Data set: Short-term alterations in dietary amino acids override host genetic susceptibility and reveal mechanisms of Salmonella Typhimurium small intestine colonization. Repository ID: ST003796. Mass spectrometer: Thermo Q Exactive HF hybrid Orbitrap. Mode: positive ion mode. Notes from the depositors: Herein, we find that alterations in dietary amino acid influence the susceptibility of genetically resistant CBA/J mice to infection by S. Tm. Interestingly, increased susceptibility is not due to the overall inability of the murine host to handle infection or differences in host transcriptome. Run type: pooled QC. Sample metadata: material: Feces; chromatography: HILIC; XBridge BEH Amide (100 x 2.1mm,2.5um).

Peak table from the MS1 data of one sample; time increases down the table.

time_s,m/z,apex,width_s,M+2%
83,288.228,4.1e5,4,-
83,615.315,4.0e5,4,-
84,278.160,2.6e6,4,-
84,336.202,2.6e6,5,-
84,169.086,1.9e6,8,-
84,151.097,1.8e6,4,-
84,115.075,1.2e6,10,-
84,352.196,1.1e6,6,-
84,340.357,8.4e5,4,-
84,617.331,8.3e5,4,-
84,292.175,8.1e5,6,-
84,324.202,7.6e5,6,-
84,252.217,7.2e5,4,-
84,391.284,6.5e5,6,-
84,145.122,5.0e5,4,-
84,384.295,4.9e5,4,-
84,125.060,4.7e5,12,-
84,249.170,4.5e5,4,-
84,163.133,4.5e5,4,-
84,243.123,4.2e5,6,-
84,331.248,3.9e5,5,-
84,332.331,2.0e6,4,-
84,410.238,7.7e5,13,-
84,216.196,7.3e5,4,-
84,304.300,3.0e6,3,-
84,333.263,2.6e6,4,-
84,123.080,2.1e6,4,-
84,245.138,5.0e5,5,-
85,183.102,1.9e6,5,-
85,212.165,1.8e6,4,-
85,338.342,1.2e6,5,-
85,227.128,8.9e5,4,-
85,348.274,5.4e5,5,-
85,199.169,4.7e5,8,-
85,201.112,4.5e5,6,-
85,355.246,3.8e5,4,-
85,309.227,1.7e6,4,-
85,230.175,1.2e6,4,-
85,262.165,8.2e5,10,-
85,326.254,6.9e5,4,-
85,218.139,5.4e5,5,-
85,172.133,4.9e5,5,-
85,165.091,4.7e5,11,-
85,74.096,2.9e6,3,-
85,342.373,9.6e5,4,-
85,346.310,5.9e5,4,-
86,227.164,4.5e5,6,-
86,655.276,5.4e5,5,-
86,235.169,5.1e5,5,-
87,74.096,2.9e6,6,-
87,198.149,1.3e6,4,-
87,361.314,9.3e5,4,-
87,216.160,8.2e5,4,-
87,390.337,5.3e5,4,-
87,273.167,4.6e5,4,-
88,702.213,2.2e6,6,51
88,411.191,9.0e5,4,-
88,946.528,4.9e5,4,-
88,318.279,2.6e6,4,-
88,301.212,7.6e5,4,-
88,348.326,7.5e5,4,-
88,295.212,4.1e5,4,-
88,362.305,1.3e6,4,-
88,134.060,7.6e5,4,-
88,303.170,5.7e5,4,-
88,466.353,3.9e5,7,-
89,392.210,9.9e5,5,-
89,695.307,6.7e5,6,-
89,328.321,4.0e5,6,-
89,230.248,7.5e5,3,-
89,496.363,5.6e5,4,-
89,184.133,6.1e5,3,-
89,214.253,4.4e5,3,-
90,111.117,1.9e6,3,-
90,284.170,4.2e5,3,-
90,217.180,3.9e5,4,-
90,320.295,2.2e6,4,-
91,237.170,1.9e6,3,-
91,181.026,6.0e5,3,-
91,430.389,4.2e5,3,-
91,475.124,3.9e5,3,-
91,193.144,8.1e5,3,-
91,402.358,4.1e5,3,-
91,544.294,4.8e5,3,-
92,334.274,2.6e6,5,-
92,309.206,8.2e5,4,-
92,532.331,6.4e5,4,-
92,595.404,2.4e6,4,-
92,562.341,1.9e6,3,-
92,518.324,9.6e5,1,-
92,640.441,7.0e5,3,-
92,165.091,6.9e5,4,-
92,285.206,6.4e5,3,-
92,599.287,5.8e5,3,-
92,383.330,5.4e5,4,-
92,460.132,5.2e5,4,-
92,373.274,5.2e5,4,-
92,291.195,4.9e5,4,-
92,581.285,3.9e5,3,-
92,534.346,2.8e6,3,-
92,598.432,2.8e6,4,-
92,170.118,1.5e6,3,-
92,482.348,1.4e6,3,-
92,468.262,1.3e6,3,-
92,454.293,1.2e6,3,-
92,546.310,1.0e6,7,-
92,640.406,9.5e5,3,-
92,485.288,9.2e5,4,-
92,626.426,8.5e5,3,-
92,362.253,7.5e5,4,-
92,468.369,7.4e5,3,-
92,385.347,7.3e5,3,-
92,300.290,6.6e5,2,-
92,410.290,6.4e5,3,-
92,605.333,6.0e5,3,-
92,87.074,5.9e5,3,-
92,557.362,5.7e5,4,-
92,272.259,5.0e5,3,-
92,281.196,4.8e5,2,-
92,605.405,4.6e5,3,-
92,561.379,4.5e5,3,-
92,415.357,4.4e5,4,-
92,336.290,4.4e5,3,-
92,458.348,4.1e5,5,-
92,382.258,4.0e5,4,-
92,568.340,2.5e6,4,-
92,498.378,2.0e6,4,-
92,494.324,1.7e6,5,-
92,478.293,1.5e6,3,-
92,436.378,1.2e6,3,-
92,545.343,1.0e6,5,-
92,494.347,9.3e5,3,-
92,575.336,9.2e5,3,-
92,364.321,7.9e5,3,-
92,642.421,7.7e5,3,-
92,628.406,7.2e5,3,-
92,377.209,7.0e5,3,-
92,480.332,6.7e5,4,-
92,429.373,6.5e5,3,-
92,571.341,5.9e5,3,-
92,454.352,5.7e5,5,-
92,538.320,5.7e5,4,-
92,412.306,4.8e5,4,-
92,562.304,4.5e5,4,-
92,442.352,4.3e5,4,-
92,375.193,4.2e5,4,-
92,450.358,3.9e5,3,-
92,346.168,3.9e5,3,-
93,86.823,2.8e6,3,-
93,593.334,2.5e6,5,-
93,510.356,1.4e6,4,-
93,459.129,1.4e6,4,-
93,346.292,1.2e6,3,-
93,171.138,1.2e6,4,-
93,428.211,8.2e5,3,-
93,401.341,7.8e5,3,-
93,188.128,7.3e5,3,-
93,378.300,6.8e5,3,-
93,375.330,6.5e5,3,-
93,431.318,6.3e5,3,-
93,91.055,5.9e5,6,-
93,355.263,5.3e5,3,-
93,656.436,4.3e5,4,-
93,626.391,4.2e5,5,-
93,456.332,2.2e6,3,-
93,484.363,1.9e6,3,-
93,144.982,1.9e6,3,-
93,86.825,1.6e6,4,-
93,612.411,1.5e6,3,-
93,546.355,1.1e6,3,-
93,342.300,8.8e5,4,-
93,189.149,8.8e5,3,-
93,146.980,8.3e5,3,-
93,566.359,8.0e5,3,-
93,470.384,7.6e5,3,-
93,386.326,6.7e5,3,-
93,508.340,6.6e5,3,-
93,614.425,6.5e5,4,-
93,548.371,5.6e5,4,-
93,85.029,5.1e5,4,-
93,111.092,5.0e5,3,-
93,650.439,5.0e5,5,-
93,489.139,4.9e5,4,-
93,292.263,4.5e5,3,-
93,482.324,2.5e6,3,-
93,114.091,1.3e6,4,-
93,348.945,1.3e6,1,-
93,529.295,1.3e6,5,-
93,345.663,1.3e6,3,-
93,542.325,1.1e6,3,-
93,306.242,1.0e6,3,-
93,430.316,9.7e5,4,-
93,535.313,9.7e5,4,-
93,468.309,8.2e5,3,-
93,648.374,7.5e5,4,-
93,530.315,7.3e5,4,-
93,223.154,7.2e5,5,-
93,480.309,7.1e5,5,-
93,116.071,5.9e5,12,-
93,184.073,5.8e5,4,-
93,343.295,5.2e5,4,-
93,578.336,4.7e5,5,-
93,614.317,4.4e5,5,-
93,320.259,4.3e5,4,-
93,416.228,4.3e5,4,-
93,374.363,4.0e5,3,-
93,591.318,1.5e6,3,-
93,466.316,6.7e5,4,-
93,428.301,6.6e5,4,-
93,344.280,6.2e5,4,-
93,537.329,4.9e5,2,-
93,246.152,4.7e5,3,-
93,350.269,4.2e5,3,-
93,303.334,4.2e5,3,-
94,209.138,6.8e5,3,-
94,439.318,4.8e5,5,-
94,555.346,4.7e5,4,-
94,540.336,4.5e5,5,-
94,574.360,4.4e5,5,-
94,88.076,4.9e5,6,-
94,530.296,4.2e5,5,-
94,534.309,3.0e6,5,-
94,536.325,1.2e6,4,-
94,476.306,5.7e5,4,-
94,467.279,3.9e5,5,-
94,516.299,1.6e6,4,-
94,556.330,1.3e6,5,-
94,573.357,1.0e6,5,-
94,462.268,6.5e5,4,-
94,418.331,5.6e5,4,-
94,700.337,5.4e5,5,-
94,155.154,5.3e5,3,-
94,126.022,4.5e5,5,-
95,997.584,1.9e6,4,-
95,502.311,1.8e6,5,-
95,587.373,7.5e5,4,-
95,575.373,5.6e5,5,-
95,478.262,6.3e5,7,-
95,397.179,6.0e5,5,-
95,105.070,4.0e5,6,-
95,580.351,3.0e6,5,-
95,650.390,6.6e5,4,-
95,432.280,5.9e5,4,-
95,1016.628,4.6e5,4,-
95,129.330,4.6e5,5,-
96,995.569,1.4e6,4,-
96,499.319,8.3e5,5,-
96,402.285,4.9e5,4,-
96,388.254,4.5e5,4,-
96,1013.580,1.4e6,4,27
96,526.314,6.6e5,5,-
96,1030.606,5.3e5,4,-
97,515.288,1.7e6,5,-
97,556.258,3.8e5,4,-
98,559.342,5.9e5,6,-
98,331.205,4.0e5,5,-
98,503.316,2.0e6,6,-
99,100.076,2.9e6,3,-
99,245.150,9.0e5,5,-
99,118.086,3.9e5,6,-
100,522.286,7.8e5,10,-
100,100.076,2.9e6,5,-
100,272.160,8.5e5,5,-
100,74.096,2.6e6,3,-
101,273.181,1.1e6,5,-
101,536.265,5.2e5,9,-
101,250.105,4.2e5,4,-
102,114.091,4.0e5,4,-
103,97.040,3.9e5,4,-
105,130.159,1.6e6,4,-
106,363.216,4.5e5,6,-
106,97.040,6.0e5,3,-
106,599.356,5.4e5,5,-
106,594.400,2.9e6,5,-
107,776.232,1.1e6,8,67
107,346.292,5.2e5,4,-
108,86.823,1.5e6,4,-
108,626.426,5.3e5,4,-
108,484.364,7.6e5,5,-
108,86.825,6.8e5,4,-
108,640.405,4.2e5,5,-
108,144.982,5.1e5,26,-
108,348.943,4.1e5,3,-
108,345.665,4.0e5,3,-
109,116.071,5.3e5,24,-
109,97.040,1.6e6,4,-
109,534.346,7.8e5,4,-
109,436.378,4.6e5,4,-
110,612.411,1.8e6,4,-
110,74.096,3.1e6,2,-
110,456.332,1.8e6,4,-
110,401.341,5.5e5,4,-
110,382.258,4.2e5,4,-
110,656.436,3.9e5,4,-
110,482.348,3.0e6,5,-
110,234.149,2.0e6,4,-
110,466.316,6.8e5,4,-
110,396.171,5.9e5,4,-
110,643.280,5.7e5,4,-
111,711.421,9.7e5,4,20
111,208.060,6.1e5,4,-
111,228.091,5.1e5,4,-
111,746.405,4.3e5,4,-
111,123.055,1.1e6,1,-
111,297.144,6.4e5,4,-
111,492.202,2.5e6,4,-
111,430.316,1.2e6,4,-
111,155.154,9.4e5,4,-
111,642.421,7.4e5,6,12
112,292.166,1.2e6,6,-
112,548.325,9.8e5,7,-
112,428.301,7.4e5,5,-
112,514.184,4.4e5,4,-
112,269.090,1.8e6,5,-
112,291.145,1.6e6,5,-
112,245.092,3.8e5,7,-
114,480.278,1.4e6,15,4
114,283.175,1.2e6,7,-
115,388.254,1.2e6,9,-
115,300.202,3.0e6,8,-
115,256.175,2.5e6,8,-
115,344.228,1.6e6,8,-
115,212.149,1.3e6,7,-
115,476.307,6.2e5,8,-
116,124.059,2.1e6,6,-
116,133.086,4.3e5,9,-
116,240.181,4.3e5,7,-
116,480.330,4.0e5,7,-
116,614.426,1.6e6,7,9
116,432.280,8.3e5,9,-
116,92.037,6.5e5,3,-
117,329.171,1.0e6,5,-
118,493.263,6.2e5,5,-
118,362.174,6.4e5,6,-
119,551.344,1.7e6,14,-
119,239.139,5.4e5,5,-
119,628.405,4.8e5,10,-
119,468.332,4.4e5,12,-
119,89.060,4.3e5,9,-
119,343.295,3.9e5,11,-
120,298.097,5.0e5,8,-
120,593.334,1.3e6,23,-
121,168.123,1.4e6,7,-
121,456.168,7.4e5,8,-
121,569.343,4.9e5,9,-
122,400.269,5.6e5,8,-
122,550.387,1.7e6,13,-
122,568.340,1.4e6,11,-
122,591.318,1.2e6,11,-
122,782.569,5.3e5,12,-
123,79.022,2.1e6,6,-
123,592.321,4.0e5,14,-
123,544.340,2.2e6,15,-
123,548.371,1.0e6,14,-
123,623.282,7.6e5,7,-
124,546.355,1.0e6,14,-
124,529.295,8.0e5,13,-
124,551.390,5.7e5,13,-
124,520.271,5.1e5,17,-
124,289.139,5.6e5,7,-
124,121.040,5.5e5,6,-
125,279.134,6.5e5,6,-
125,166.086,4.1e5,6,-
125,297.145,1.4e6,6,-
125,536.326,9.4e5,14,-
125,139.050,6.2e5,6,-
125,648.374,5.6e5,12,-
126,534.309,2.1e6,12,-
126,485.288,4.0e5,13,-
126,499.292,1.7e6,14,-
126,552.403,6.1e5,7,-
127,516.299,1.3e6,11,-
127,342.202,1.1e6,9,-
127,192.069,7.5e5,5,-
127,542.324,4.7e5,14,-
127,144.066,4.5e5,4,-
127,74.096,3.1e6,4,-
127,116.070,6.3e5,2,-
127,413.174,5.1e5,7,-
128,538.387,9.8e5,11,-
128,514.303,7.6e5,11,-
128,418.331,4.8e5,11,-
128,317.134,7.5e5,7,-
129,74.096,3.0e6,1,-
129,147.044,2.1e6,2,-
129,116.070,5.7e5,3,-
129,316.187,4.1e5,7,-
129,513.300,2.8e6,12,-
129,184.073,6.5e5,13,-
129,496.297,5.4e5,5,-
130,703.575,7.3e5,9,-
130,759.573,6.8e5,10,-
130,496.383,6.7e5,12,-
130,147.044,2.2e6,3,-
130,222.076,1.2e6,5,-
131,700.337,4.5e5,11,-
131,758.569,1.3e6,14,-
131,122.096,5.7e5,10,-
131,508.340,5.3e5,11,-
132,116.070,5.5e5,2,-
